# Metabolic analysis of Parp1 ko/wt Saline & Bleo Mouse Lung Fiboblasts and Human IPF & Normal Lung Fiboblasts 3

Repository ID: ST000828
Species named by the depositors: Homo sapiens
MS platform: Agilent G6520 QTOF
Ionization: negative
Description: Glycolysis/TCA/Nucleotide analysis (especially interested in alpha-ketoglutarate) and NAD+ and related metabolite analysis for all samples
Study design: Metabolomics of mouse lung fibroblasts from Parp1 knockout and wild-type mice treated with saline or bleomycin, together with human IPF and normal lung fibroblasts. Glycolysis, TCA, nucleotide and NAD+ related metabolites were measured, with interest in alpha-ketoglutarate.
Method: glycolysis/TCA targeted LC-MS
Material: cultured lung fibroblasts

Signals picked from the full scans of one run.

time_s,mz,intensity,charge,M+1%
168,411.101,1.9e3,-,-
168,409.090,1.5e3,1,35
175,249.030,2.5e3,-,-
178,249.033,2.9e3,-,-
180,287.055,1.6e3,-,-
186,413.104,1.6e3,1,25
187,227.201,1.4e3,-,-
188,375.130,1.7e3,-,-
189,411.105,4.2e3,1,28
190,249.030,3.1e3,-,-
190,258.920,2.8e3,-,-
193,330.918,1.9e3,-,-
193,143.107,1.4e3,-,-
195,285.100,1.8e3,-,-
196,263.055,1.3e3,-,-
200,249.033,3.6e3,-,-
205,281.248,1.3e3,-,-
222,138.019,1.5e3,-,-
226,246.047,1.8e3,-,-
227,258.920,2.0e3,-,-
233,421.225,3.0e4,1,24
235,241.217,1.3e3,-,-
240,249.032,3.4e3,-,-
240,250.143,1.8e3,-,-
242,285.100,2.1e3,-,-
244,443.139,1.3e3,-,-
255,134.046,8.3e3,-,-
255,172.957,1.4e3,-,-
258,249.029,2.8e3,-,-
260,265.147,1.9e3,-,-
270,241.072,1.7e4,-,-
273,242.075,2.6e3,-,-
273,248.043,2.2e3,-,-
280,241.216,1.4e3,-,-
282,427.125,1.5e3,-,-
283,101.024,2.3e3,-,-
284,1042.046,1.3e3,-,-
286,245.042,3.9e4,1,9
286,209.066,6.6e3,-,-
290,443.138,1.4e3,-,-
291,313.040,3.8e3,-,-
291,193.053,1.6e3,-,-
292,285.100,2.4e3,-,-
294,429.122,2.0e3,-,-
302,581.956,4.6e3,-,-
303,805.984,1.1e5,1,17
303,1040.037,8.2e4,1,28
303,705.990,1.8e4,1,14
303,120.038,1.4e4,-,-
303,261.060,7.1e3,1,12
303,940.000,5.7e3,1,20
303,827.983,4.9e3,1,23
303,959.981,2.6e3,1,16
303,881.023,2.4e3,1,24
303,311.294,2.3e3,1,24
303,305.021,1.7e3,-,-
303,227.201,1.5e3,-,-
303,693.971,1.5e3,-,-
303,1176.235,1.4e3,1,40
303,387.019,1.4e3,-,-
304,996.010,1.8e5,1,21
304,727.991,1.7e4,1,14
304,982.995,1.5e4,1,19
304,896.015,7.7e3,1,28
304,261.057,4.5e3,1,19
304,256.236,2.7e3,1,12
304,796.021,1.4e3,-,-
305,253.217,1.5e3,-,-
311,277.143,1.3e3,-,-
319,171.135,1.4e3,-,-
320,283.263,2.8e5,1,19
320,379.250,4.3e3,1,31
322,365.265,1.3e3,-,-
332,269.247,2.6e3,1,24
338,248.042,1.4e3,-,-
342,172.957,1.4e3,-,-
345,255.232,5.4e4,1,20
362,241.217,2.1e3,1,28
381,227.201,2.4e3,1,22
382,248.042,1.5e3,-,-
391,193.053,1.7e3,-,-
401,285.102,1.7e3,-,-
401,176.044,1.3e3,-,-
420,172.955,1.4e3,-,-
423,199.169,1.6e3,-,-
430,330.918,2.0e3,-,-
432,261.057,3.5e3,-,-
441,984.001,1.3e3,-,-
452,208.071,1.4e3,-,-
454,115.075,1.8e3,-,-
458,248.041,1.5e3,-,-
460,121.030,1.7e3,-,-
468,330.919,1.9e3,-,-
469,248.044,1.5e3,-,-
473,258.920,3.0e3,-,-
474,263.053,1.4e3,-,-
476,305.022,1.5e3,-,-
479,880.021,1.8e4,1,19
479,261.059,1.8e4,1,16
479,855.976,1.2e4,1,19
479,959.991,4.4e3,1,16
479,1020.030,3.4e3,-,-
479,593.977,2.7e3,-,-
479,937.998,2.2e3,-,-
479,887.982,1.8e3,-,-
479,889.013,1.7e3,-,-
479,935.962,1.6e3,-,-
479,1007.998,1.6e3,-,-
479,305.017,1.5e3,-,-
479,780.026,1.5e3,-,-
479,1031.011,1.5e3,-,-
479,877.001,1.5e3,-,-
479,201.038,1.3e3,-,-
480,996.011,4.6e5,1,23
480,119.036,4.0e5,1,7
480,805.985,3.3e5,1,18
480,1040.039,2.8e5,1,27
480,727.992,5.2e4,1,16
480,705.990,4.4e4,1,15
480,966.995,3.1e4,1,20
480,896.016,2.6e4,1,18
480,827.985,1.5e4,1,16
480,581.956,1.2e4,1,9
480,939.999,1.1e4,1,22
480,605.996,5.1e3,-,-
480,1033.987,4.2e3,1,28
480,978.975,3.8e3,-,-
480,785.979,3.8e3,1,25
480,151.054,3.7e3,-,-
480,1176.233,3.6e3,1,44
480,693.968,3.6e3,-,-
480,796.020,3.4e3,1,20
480,691.974,3.2e3,-,-
480,357.930,3.1e3,-,-
480,481.962,3.1e3,-,-
480,1046.006,2.9e3,-,-
480,976.000,2.6e3,-,-
480,603.958,2.4e3,-,-
480,1090.031,2.2e3,-,-
480,241.217,2.1e3,-,-
480,305.248,2.1e3,1,26
480,469.946,2.0e3,-,-
480,715.971,1.8e3,-,-
480,755.982,1.7e3,-,-
480,303.231,1.5e3,-,-
480,989.011,1.5e3,1,48
481,982.993,5.1e4,1,17
481,1008.008,3.0e3,1,24
481,828.986,2.5e3,-,-
481,281.248,2.3e3,1,28
481,227.200,2.2e3,1,21
481,253.216,2.2e3,1,18
481,882.993,2.2e3,1,39
481,242.177,1.9e3,-,-
481,113.021,1.4e3,-,-
483,345.013,1.4e3,-,-
494,207.069,6.8e3,-,-
496,138.019,1.8e3,-,-
496,263.052,1.6e3,-,-
501,172.957,1.8e3,-,-
502,176.044,1.4e3,-,-
504,896.014,6.6e3,-,-
505,968.002,1.9e3,-,-
510,285.100,2.3e3,-,-
512,258.920,2.5e3,-,-
517,330.918,1.9e3,-,-
519,172.957,1.8e3,-,-
520,193.053,1.7e3,-,-
521,249.033,4.5e3,-,-
525,248.971,1.4e4,-,-
527,171.137,3.1e3,-,-
527,796.023,1.7e3,-,-
527,253.216,1.7e3,-,-
527,1176.234,1.5e3,-,-
529,241.216,1.5e3,-,-
536,157.122,5.7e3,1,11
540,256.235,2.8e3,-,-
540,248.043,1.6e3,-,-
552,143.106,2.5e3,-,-
553,171.138,1.6e3,-,-
565,193.053,1.7e3,-,-
584,263.053,1.4e3,-,-
586,171.135,1.5e3,-,-
587,959.980,2.2e3,-,-
587,284.267,1.6e3,-,-
588,249.034,5.1e3,1,12
590,996.011,1.7e5,1,23
590,1040.037,8.0e4,1,26
590,727.992,1.5e4,1,16
590,896.013,7.5e3,1,25
590,827.984,5.5e3,1,19
590,261.057,5.3e3,1,23
590,581.956,3.4e3,-,-
590,807.987,3.0e3,-,-
590,1176.237,2.0e3,1,26
590,227.200,1.4e3,-,-
605,248.042,1.6e3,-,-
610,171.137,1.6e3,-,-
621,242.175,1.1e4,-,-
622,278.152,2.6e3,-,-
622,281.247,1.4e3,-,-
624,243.179,1.8e3,-,-
624,227.200,1.5e3,-,-
624,241.216,1.5e3,-,-
625,281.249,1.4e3,-,-
628,193.053,1.7e3,-,-
644,330.918,1.4e3,-,-
646,228.160,2.2e3,-,-
655,121.029,1.2e4,1,11
662,125.042,2.2e3,-,-
666,217.002,4.1e3,-,-
673,285.099,1.3e3,-,-
683,138.019,1.5e3,-,-
702,274.052,1.3e3,-,-
706,258.920,2.2e3,-,-
708,248.044,1.4e3,-,-
709,330.918,1.5e3,-,-
719,248.042,1.6e3,-,-
721,908.051,1.8e3,-,-
736,256.235,1.9e3,-,-
741,136.891,1.9e3,-,-
746,210.934,1.5e3,-,-
747,249.031,2.0e3,-,-
747,437.086,1.3e3,-,-
750,128.034,2.4e3,-,-
758,176.984,1.9e3,-,-
758,152.938,1.5e3,-,-
762,141.016,2.6e4,-,-
769,92.927,1.6e3,-,-
774,59.014,7.0e3,-,-
774,116.971,2.7e3,-,-
776,176.983,3.0e3,-,-
777,116.970,2.1e3,-,-
789,142.020,1.9e3,-,-
791,249.033,1.7e3,-,-
791,284.267,1.4e3,-,-
801,249.031,1.9e3,-,-
803,256.235,2.0e3,-,-
818,807.989,1.4e3,-,-
837,233.924,1.3e3,-,-
844,176.982,1.7e3,-,-
847,136.891,1.8e3,-,-
860,261.056,1.4e3,-,-
874,261.058,1.4e3,-,-
879,256.235,1.8e3,-,-
880,249.033,2.7e3,-,-
896,288.908,2.3e3,-,-
896,234.921,1.6e3,-,-
896,174.954,1.4e3,-,-
903,256.237,1.7e3,-,-
909,720.058,6.9e3,1,30
909,578.024,2.1e3,1,22
909,780.024,1.4e3,-,-
910,540.052,6.4e4,1,19
910,662.099,2.2e4,1,27
910,698.076,2.2e3,-,-
911,576.028,5.0e3,-,-
911,562.033,2.9e3,1,19
912,578.028,2.1e3,-,-
937,256.235,1.7e3,-,-
948,249.032,1.9e3,-,-
952,208.934,8.3e3,-,-
952,292.890,1.6e3,-,-
953,286.911,6.2e3,-,-
958,232.924,9.3e3,-,-
964,233.924,2.0e3,-,-
973,234.922,1.7e3,-,-
976,288.909,3.3e3,-,-
980,210.931,3.8e3,-,-
984,364.887,1.5e3,-,-
993,306.075,5.9e3,1,19
1001,272.882,3.4e3,-,-
1001,336.898,1.6e3,-,-
1002,312.906,1.4e3,-,-
1009,172.957,6.8e3,-,-
1010,194.905,6.4e3,-,-
1010,256.235,1.7e3,-,-
1011,329.029,1.4e3,-,-
1012,233.924,1.3e3,-,-
1016,309.101,1.3e3,-,-
1020,187.097,1.7e3,-,-
1021,173.004,2.5e3,-,-
1023,73.031,1.4e3,-,-
1027,117.018,1.5e4,1,7
1027,115.003,1.3e4,1,6
1027,572.077,4.9e3,1,23
1028,133.013,6.2e4,1,5
1028,275.019,1.9e3,-,-
1028,313.967,1.6e3,-,-
1030,236.987,8.7e3,1,15
1030,71.014,2.9e3,-,-
1031,235.989,2.0e3,-,-
1032,696.138,1.8e3,-,-
1033,138.979,3.4e3,-,-
1034,542.067,9.2e3,1,20
1034,314.964,6.5e3,-,-
1034,384.968,2.4e3,-,-
1035,229.011,2.5e4,1,6
1035,459.028,4.3e3,1,19
1035,306.989,2.1e3,-,-
1035,543.069,1.9e3,1,30
1037,495.059,1.9e3,-,-
1037,270.966,1.6e3,-,-
1038,489.040,2.6e3,1,18
1039,199.000,2.1e3,-,-
1039,388.965,1.5e3,-,-
1039,310.988,1.4e3,-,-
1040,265.041,2.4e4,-,-
1040,326.978,8.0e3,1,8
1040,96.968,6.7e3,-,-
1040,519.049,3.5e3,1,21
1040,264.040,1.7e3,-,-
1041,363.008,4.2e3,-,-
1041,207.013,3.4e3,1,12
1041,525.069,2.4e3,-,-
1041,316.977,2.1e3,-,-
1041,555.079,1.4e3,-,-
1042,259.021,4.1e4,1,8
1042,289.031,2.7e4,1,9
1042,356.988,5.4e3,1,10
1042,386.999,3.6e3,-,-
1042,549.061,2.6e3,-,-
1042,174.940,2.4e3,-,-
1042,388.970,1.4e3,-,-
1044,698.121,2.8e3,1,34
1045,391.570,5.9e3,-,-
1046,348.906,1.3e3,-,-
1047,784.147,6.1e4,1,34
1048,252.914,4.4e3,1,11
1048,255.089,1.6e3,-,-
1049,806.121,5.9e3,1,31
1049,392.070,2.7e3,2,26
1050,782.131,1.8e3,1,38
1051,288.948,7.3e3,1,17
1051,198.953,1.6e3,-,-
1052,664.115,7.3e4,1,27
1052,331.553,2.9e3,2,32
1052,366.925,2.5e3,1,32
1052,287.951,1.7e3,-,-
1052,134.046,1.6e3,-,-
1053,686.096,5.0e3,-,-
1056,687.100,1.6e3,-,-
1056,983.999,1.3e3,-,-
1060,346.054,6.1e3,1,15
1061,121.028,3.5e3,1,10
1061,165.018,3.5e3,1,13
1063,959.979,1.5e3,-,-
1066,112.936,4.5e3,-,-
1068,805.985,1.9e5,1,18
1068,119.036,1.5e5,1,7
1068,1040.038,1.3e5,1,30
1068,996.009,1.0e5,1,22
1068,880.020,2.5e4,1,21
1068,705.990,2.3e4,1,13
1068,727.991,9.1e3,1,16
1068,896.015,5.1e3,-,-
1068,827.986,3.5e3,-,-
1068,605.995,3.1e3,-,-
1068,983.998,2.5e3,-,-
1068,785.977,2.4e3,-,-
1068,581.955,1.9e3,-,-
1068,305.022,1.7e3,-,-
1068,978.979,1.6e3,-,-
1068,940.004,1.4e3,-,-
1075,312.905,1.4e3,-,-
1076,259.020,1.9e3,-,-
1077,174.950,3.1e3,-,-
1078,207.068,3.5e3,-,-
1079,234.916,1.9e3,-,-
1079,229.011,1.6e3,-,-
1084,288.912,1.8e3,-,-
1087,288.909,1.8e3,-,-
1087,312.904,1.8e3,-,-
1087,234.920,1.4e3,-,-
1093,350.858,3.6e3,-,-
1095,272.882,1.6e4,-,-
1095,192.910,2.1e3,-,-
1097,134.893,2.1e4,-,-
1097,136.891,7.7e3,-,-
1097,195.905,6.0e3,-,-
1097,136.931,1.9e3,-,-
1098,116.928,6.0e3,-,-
1098,273.882,3.8e3,-,-
1098,196.903,3.4e3,-,-
1099,194.905,3.3e4,-,-
1099,176.894,4.9e3,-,-
1099,135.894,2.5e3,-,-
1099,274.880,2.5e3,-,-
1109,725.106,2.0e3,1,23
1110,384.031,2.3e3,1,21
1111,362.049,7.0e4,1,13
1111,420.007,2.5e3,1,18
1111,440.026,2.1e3,1,21
1112,247.041,1.5e3,-,-
1112,312.907,1.5e3,-,-
1113,805.985,1.9e5,1,17
1113,119.036,1.6e5,1,7
1113,1040.038,1.2e5,1,27
1113,996.010,1.0e5,1,22
1113,880.021,2.5e4,1,19
